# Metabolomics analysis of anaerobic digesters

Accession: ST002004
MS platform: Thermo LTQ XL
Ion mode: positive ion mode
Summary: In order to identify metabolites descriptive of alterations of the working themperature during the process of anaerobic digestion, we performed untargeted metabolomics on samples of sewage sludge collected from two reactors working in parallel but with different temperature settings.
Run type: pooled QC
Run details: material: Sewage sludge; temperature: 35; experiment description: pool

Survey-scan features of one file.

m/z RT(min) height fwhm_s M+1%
158.012 13.61 1.8e5 4 -
344.984 13.61 9.8e3 19 -
114.091 13.63 9.5e3 7 -
207.159 13.63 9.1e3 8 -
165.109 13.64 2.3e5 31 -
200.027 13.64 5.1e4 19 -
200.017 13.64 3.1e4 5 -
435.250 13.64 2.1e4 109 -
200.042 13.64 1.6e4 19 -
196.952 13.66 4.1e5 11 -
200.019 13.66 4.7e4 5 -
298.994 13.66 2.6e4 18 -
200.011 13.66 1.4e4 6 -
370.295 13.66 1.2e4 27 -
98.975 13.66 1.0e4 32 -
179.035 13.66 9.2e3 6 -
102.033 13.66 9.1e3 5 -
183.047 13.67 2.6e4 8 -
309.097 13.67 1.9e4 11 -
436.944 13.67 1.8e4 13 -
185.021 13.67 1.3e4 23 -
151.096 13.67 1.3e4 44 -
261.047 13.67 1.0e4 6 -
338.967 13.69 1.4e5 37 -
240.999 13.69 1.3e5 94 -
131.117 13.69 1.1e5 14 -
200.028 13.69 3.9e4 6 -
241.528 13.69 2.4e4 10 -
200.030 13.69 1.9e4 10 -
277.477 13.69 1.5e4 11 -
398.988 13.69 1.2e4 18 -
90.525 13.69 1.1e4 20 -
280.953 13.69 9.2e3 11 -
199.982 13.69 8.5e3 18 -
200.996 13.69 7.6e3 7 -
158.012 13.70 2.6e5 5 -
496.956 13.70 2.7e4 9 -
260.196 13.70 2.1e4 21 -
158.984 13.70 1.7e4 8 -
143.994 13.70 1.2e4 17 -
199.941 13.70 1.2e4 16 -
278.955 13.72 8.4e4 42 -
98.975 13.72 3.1e4 16 -
82.026 13.72 1.3e4 7 -
256.949 13.72 1.2e4 5 -
208.557 13.72 1.1e4 10 -
420.970 13.73 2.1e4 29 -
200.032 13.73 1.6e4 8 -
158.012 13.75 2.3e5 4 -
222.005 13.75 1.2e5 38 8
384.082 13.75 3.9e4 19 -
146.094 13.75 2.0e4 14 -
81.520 13.75 1.7e4 19 -
181.981 13.75 1.4e4 16 -
200.033 13.75 1.2e4 6 -
194.506 13.75 1.1e4 42 -
166.106 13.76 1.7e5 63 -
256.953 13.76 1.2e4 16 -
146.099 13.76 1.2e4 21 -
257.967 13.76 8.5e3 5 -
200.019 13.78 3.7e4 20 -
243.287 13.78 8.7e3 8 -
168.122 13.78 8.4e3 10 -
268.103 13.79 1.7e4 37 -
455.348 13.79 9.9e3 12 -
139.987 13.79 9.9e3 23 -
83.060 13.79 7.8e3 7 -
309.098 13.81 1.9e4 16 -
320.978 13.81 1.0e4 5 -
191.022 13.81 8.9e3 6 -
131.162 13.81 8.4e3 19 -
158.985 13.82 3.1e4 14 -
104.107 13.82 2.8e4 21 -
324.061 13.82 8.5e3 8 -
101.071 13.85 5.1e4 33 -
240.015 13.85 2.6e4 29 -
151.096 13.85 1.3e4 10 -
232.928 13.85 7.5e3 11 -
158.996 13.86 3.8e5 9 -
164.114 13.86 3.2e4 12 -
164.098 13.86 1.3e4 13 -
449.217 13.86 1.0e4 9 -
200.036 13.86 9.2e3 12 -
165.109 13.88 2.7e5 20 4
192.052 13.88 1.4e4 12 -
339.971 13.88 1.3e4 29 -
223.010 13.88 1.3e4 14 -
282.013 13.88 8.2e3 10 -
146.093 13.89 2.4e4 10 -
199.001 13.89 1.8e4 26 -
117.113 13.89 1.1e4 44 -
124.087 13.91 1.2e4 14 -
167.110 13.92 1.0e4 9 -
105.042 13.95 3.4e4 15 -
98.975 13.95 2.8e4 6 -
141.005 13.95 2.0e4 22 -
326.068 13.95 1.7e4 18 -
82.026 13.95 1.7e4 43 -
420.280 13.95 1.2e4 34 -
158.987 13.97 1.5e4 11 -
217.104 13.97 9.6e3 27 -
306.263 13.97 8.8e3 11 -
193.144 13.97 8.6e3 12 -
120.966 13.98 2.3e5 21 -
287.116 13.98 1.0e5 28 -
114.091 13.98 1.5e4 52 -
261.130 13.98 1.2e4 22 -
464.305 13.98 1.0e4 15 -
98.000 13.98 9.7e3 8 -
508.330 13.98 8.3e3 7 -
200.031 14.00 1.7e4 12 -
213.934 14.00 1.4e4 20 -
286.108 14.00 1.2e4 15 -
60.045 14.01 9.8e3 12 -
288.117 14.03 1.5e4 15 -
112.895 14.03 1.4e4 10 -
356.472 14.03 1.1e4 11 -
158.996 14.04 3.8e5 7 -
158.012 14.04 2.1e5 9 4
274.274 14.04 9.2e3 26 -
320.979 14.04 9.2e3 9 -
286.119 14.06 2.7e4 6 -
207.159 14.06 1.2e4 15 -
360.958 14.07 1.0e4 13 -
325.072 14.09 2.0e4 10 -
572.942 14.12 1.3e4 10 -
307.488 14.12 1.2e4 13 -
158.987 14.12 1.1e4 7 -
164.124 14.12 9.3e3 14 -
158.012 14.13 2.3e5 14 -
325.072 14.13 2.7e4 12 -
104.107 14.13 2.2e4 4 -
197.955 14.13 1.9e4 25 -
96.922 14.13 1.8e4 20 -
286.122 14.13 1.3e4 7 -
464.305 14.13 8.8e3 6 -
218.943 14.15 9.5e3 7 -
309.099 14.16 1.8e4 12 -
158.996 14.18 4.0e5 14 -
150.094 14.18 1.7e4 132 -
112.896 14.18 1.3e4 13 -
242.002 14.18 1.2e4 23 -
166.114 14.19 1.6e4 16 -
288.117 14.19 1.4e4 11 -
60.057 14.19 1.2e4 30 -
146.099 14.19 1.1e4 30 -
83.060 14.19 9.7e3 15 -
157.974 14.19 7.9e3 8 -
123.091 14.21 4.2e5 32 -
98.975 14.21 3.1e4 10 -
159.015 14.21 8.3e3 9 -
320.978 14.22 1.2e4 17 -
139.990 14.22 1.0e4 46 -
223.009 14.22 7.6e3 11 -
105.042 14.23 2.9e4 36 -
200.033 14.23 1.2e4 7 -
480.279 14.23 8.8e3 10 -
114.091 14.25 1.3e4 27 -
197.960 14.25 1.2e4 17 -
59.073 14.25 9.9e3 31 -
165.109 14.26 2.3e5 6 -
282.013 14.26 9.3e4 20 -
185.059 14.26 2.3e4 16 -
124.024 14.26 2.0e4 7 -
284.011 14.26 1.9e4 20 -
325.073 14.26 1.8e4 9 -
225.072 14.26 1.8e4 19 -
158.983 14.26 1.7e4 28 -
204.053 14.26 1.5e4 11 -
117.113 14.26 1.3e4 32 -
124.086 14.26 1.3e4 22 -
180.974 14.26 1.2e4 17 -
342.034 14.26 1.1e4 17 -
257.968 14.26 8.6e3 8 -
142.034 14.28 4.5e4 11 -
268.097 14.28 1.9e4 30 -
167.048 14.28 1.9e4 20 -
247.004 14.28 1.4e4 7 -
240.987 14.29 2.1e4 17 -
225.022 14.29 1.6e4 18 -
104.107 14.29 1.2e4 4 -
164.079 14.29 7.9e3 6 -
183.061 14.31 2.0e5 15 5
201.072 14.31 5.0e4 11 17
203.039 14.31 1.9e4 9 -
206.027 14.31 1.3e4 7 -
266.036 14.31 1.2e4 6 -
302.305 14.31 9.0e3 12 -
218.974 14.31 7.8e3 12 -
165.050 14.32 1.8e5 16 6
202.056 14.32 9.1e4 13 -
301.008 14.32 6.8e4 16 -
124.024 14.32 2.8e4 13 -
166.051 14.32 2.1e4 18 -
398.976 14.32 1.7e4 12 -
283.014 14.32 9.1e3 9 -
320.094 14.32 8.9e3 6 -
243.287 14.32 8.6e3 12 -
322.990 14.34 3.0e4 19 -
164.171 14.34 2.0e4 77 -
